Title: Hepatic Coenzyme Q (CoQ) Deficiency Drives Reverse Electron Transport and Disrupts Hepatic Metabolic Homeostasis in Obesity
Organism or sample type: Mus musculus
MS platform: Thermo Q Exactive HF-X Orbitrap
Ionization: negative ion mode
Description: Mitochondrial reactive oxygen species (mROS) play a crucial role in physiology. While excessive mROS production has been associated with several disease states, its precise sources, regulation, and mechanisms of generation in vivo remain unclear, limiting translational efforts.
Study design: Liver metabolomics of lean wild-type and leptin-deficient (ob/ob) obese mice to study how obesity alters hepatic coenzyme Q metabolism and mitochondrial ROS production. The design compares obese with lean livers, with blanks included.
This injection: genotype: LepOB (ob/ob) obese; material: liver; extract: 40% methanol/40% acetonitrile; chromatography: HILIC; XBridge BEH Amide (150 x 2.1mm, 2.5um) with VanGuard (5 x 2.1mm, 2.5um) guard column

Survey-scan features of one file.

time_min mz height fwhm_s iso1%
5.80 286.974 4.2e4 12 -
5.80 322.968 4.2e4 12 -
5.80 196.902 3.9e4 13 -
5.80 236.953 3.8e4 10 -
5.80 404.971 3.5e4 13 -
5.80 270.943 3.5e4 10 -
5.80 176.984 3.2e4 13 -
5.80 236.916 2.9e4 14 -
5.80 95.980 2.9e4 14 -
5.80 269.889 2.8e4 6 -
5.80 456.995 2.8e4 15 -
5.80 332.982 2.6e4 13 -
5.80 410.988 2.3e4 34 -
5.80 114.920 2.2e4 7 -
5.80 254.961 2.2e4 14 -
5.80 240.964 2.1e4 12 -
5.80 146.966 1.9e4 8 -
5.80 238.912 1.9e4 13 -
5.80 444.963 1.9e4 10 -
5.80 100.986 1.8e4 10 -
5.80 100.968 1.8e4 34 -
5.80 498.984 1.8e4 12 -
5.80 280.957 1.7e4 12 -
5.80 414.985 1.6e4 13 -
5.80 427.019 1.6e4 34 -
5.80 283.029 1.5e4 42 -
5.80 118.970 1.4e4 10 -
5.80 214.833 1.4e4 7 -
5.80 228.932 1.3e4 10 -
5.80 143.991 1.3e4 9 -
5.82 155.874 1.3e5 6 -
5.82 158.911 5.0e4 7 -
5.82 178.816 4.8e4 6 -
5.82 140.987 4.8e4 18 -
5.82 239.970 4.4e4 89 -
5.82 99.972 4.0e4 14 -
5.82 142.996 3.7e4 11 -
5.82 114.921 3.1e4 7 -
5.82 100.969 3.1e4 13 -
5.82 176.818 3.0e4 6 -
5.82 160.908 2.5e4 6 -
5.82 179.919 2.3e4 6 -
5.82 216.945 2.1e4 19 -
5.82 158.909 2.1e4 6 -
5.82 157.871 2.0e4 6 -
5.82 144.976 1.8e4 8 -
5.82 220.945 1.6e4 4 -
5.82 114.902 1.6e4 6 -
5.84 154.018 6.7e4 4 -
5.84 140.956 2.0e4 59 -
5.87 140.029 1.4e5 5 -
5.87 243.092 1.3e5 6 -
5.87 320.997 1.1e5 12 -
5.87 156.955 1.1e5 4 -
5.87 418.974 1.1e5 10 -
5.87 184.019 9.3e4 5 -
5.87 157.026 7.5e4 5 -
5.87 102.056 5.2e4 6 -
5.87 417.322 4.5e4 10 -
5.87 265.075 3.9e4 5 -
5.87 140.005 2.8e4 5 -
5.87 200.033 2.7e4 6 -
5.87 267.091 2.7e4 10 -
5.87 215.015 2.1e4 15 -
5.87 352.213 1.9e4 9 -
5.89 341.069 4.3e4 6 -
5.89 439.046 2.9e4 5 -
5.89 187.002 2.7e4 9 -
5.89 468.924 2.4e4 9 -
5.89 281.996 2.2e4 6 -
5.89 572.860 1.8e4 9 -
5.89 592.937 1.6e4 9 -
5.89 192.958 1.4e4 9 -
5.89 332.953 1.3e4 6 -
5.89 492.912 1.3e4 8 -
5.91 158.970 1.2e5 13 -
5.91 550.879 1.0e5 5 -
5.91 356.941 1.0e5 5 -
5.91 784.790 1.0e5 5 -
5.91 608.911 9.6e4 5 -
5.91 454.918 9.1e4 5 -
5.91 842.833 8.9e4 5 -
5.91 452.902 8.8e4 5 -
5.91 728.881 8.5e4 5 -
5.91 392.938 8.2e4 9 11
5.91 648.856 8.0e4 5 -
5.91 588.834 8.0e4 5 -
5.91 508.886 6.6e4 5 -
5.91 171.007 6.6e4 6 -
5.91 882.768 6.5e4 5 -
5.91 552.894 6.1e4 5 -
5.91 688.811 5.2e4 5 -
5.91 604.865 5.2e4 5 -
5.91 786.789 4.8e4 5 -
5.91 294.961 4.7e4 10 -
5.91 706.890 4.6e4 5 -
5.91 156.506 4.4e4 6 -
5.91 212.957 4.2e4 6 -
5.91 157.479 4.2e4 6 -
5.91 884.767 3.7e4 5 -
5.91 610.910 3.7e4 5 -
5.91 670.837 3.7e4 8 -
5.91 768.816 3.5e4 6 -
5.91 650.854 3.5e4 5 -
5.91 157.262 3.5e4 5 -
5.91 354.925 3.4e4 5 -
5.91 490.857 3.4e4 8 -
5.91 826.857 3.2e4 5 -
5.91 730.878 3.1e4 5 -
5.91 606.862 2.9e4 5 -
5.91 590.832 2.9e4 5 -
5.91 97.976 2.9e4 25 -
5.91 156.721 2.7e4 5 -
5.91 454.899 2.6e4 5 -
5.91 552.876 2.5e4 5 -
5.91 924.835 2.1e4 5 -
5.91 338.929 2.0e4 5 -
5.91 159.026 1.8e4 5 -
5.91 436.906 1.6e4 5 -
5.91 388.912 1.6e4 6 -
5.91 632.882 1.4e4 5 -
5.91 492.855 1.4e4 6 -
5.91 438.944 1.3e4 5 -
5.91 318.973 1.3e4 8 -
5.91 156.161 1.3e4 5 -
5.91 736.800 1.2e4 5 -
5.91 568.897 1.2e4 5 -
5.93 142.975 1.3e5 8 -
5.93 114.980 9.1e4 10 -
5.93 294.903 8.4e4 9 -
5.93 137.996 7.6e4 9 -
5.93 392.880 6.8e4 8 -
5.93 202.939 6.0e4 5 -
5.93 490.915 4.8e4 9 -
5.93 370.947 3.3e4 10 -
5.93 494.960 3.2e4 12 -
5.93 296.901 2.2e4 6 -
5.93 204.936 2.1e4 4 -
5.93 394.878 2.0e4 8 -
5.93 566.901 1.8e4 6 -
5.93 256.947 1.5e4 5 -
5.93 690.916 1.4e4 5 -
5.93 672.835 1.4e4 6 -
5.93 964.771 1.2e4 5 -
5.93 132.947 1.2e4 10 -
5.95 516.951 5.0e4 9 -
5.95 233.007 2.2e4 4 -
5.95 94.975 1.6e4 5 -
5.95 121.014 1.5e4 13 -
5.95 301.141 1.3e4 6 -
5.95 322.000 1.2e4 9 -
5.97 396.983 5.0e4 23 12
5.97 181.917 3.3e4 8 -
5.97 162.104 2.1e4 13 -
5.97 196.984 1.9e4 19 -
5.97 474.941 1.8e4 16 -
5.97 474.883 1.7e4 10 -
5.97 192.958 1.4e4 4 -
5.97 163.088 1.3e4 31 -
5.97 123.020 1.3e4 6 -
5.97 186.018 1.2e4 6 -
6.00 88.040 8.6e4 7 -
6.00 127.898 8.1e4 21 -
6.00 196.025 3.6e4 7 -
6.00 98.907 3.4e4 4 -
6.00 376.906 2.8e4 8 -
6.00 272.970 2.5e4 20 -
6.00 376.964 2.2e4 10 -
6.00 145.014 1.5e4 18 -
6.00 170.044 1.4e4 5 -
6.02 125.899 1.3e5 19 -
6.02 180.924 9.7e4 22 -
6.02 124.008 8.4e4 21 -
6.02 158.909 5.3e4 10 -
6.02 160.950 4.6e4 10 -
6.02 178.816 4.5e4 18 -
6.02 182.922 4.0e4 18 -
6.02 157.873 3.7e4 18 -
6.02 278.929 3.7e4 10 -
6.02 116.960 2.2e4 8 -
6.02 84.009 1.5e4 5 -
6.02 452.950 1.4e4 8 -
6.02 215.033 1.2e4 17 -
6.02 458.909 1.2e4 7 -
6.04 155.874 1.2e5 22 -
6.04 76.970 8.0e4 7 -
6.04 176.818 3.8e4 17 -
6.04 354.973 2.6e4 15 -
6.04 360.932 2.2e4 11 -
6.04 134.894 2.0e4 7 -
6.04 132.896 1.9e4 7 -
6.04 217.062 1.8e4 53 -
6.04 236.919 1.6e4 10 -
6.04 159.870 1.6e4 7 -
6.04 220.887 1.3e4 10 -
6.04 442.935 1.2e4 10 -
6.06 221.801 1.4e5 17 -
6.06 225.796 8.4e4 17 -
6.06 262.955 4.7e4 17 -
6.06 144.976 3.1e4 12 -
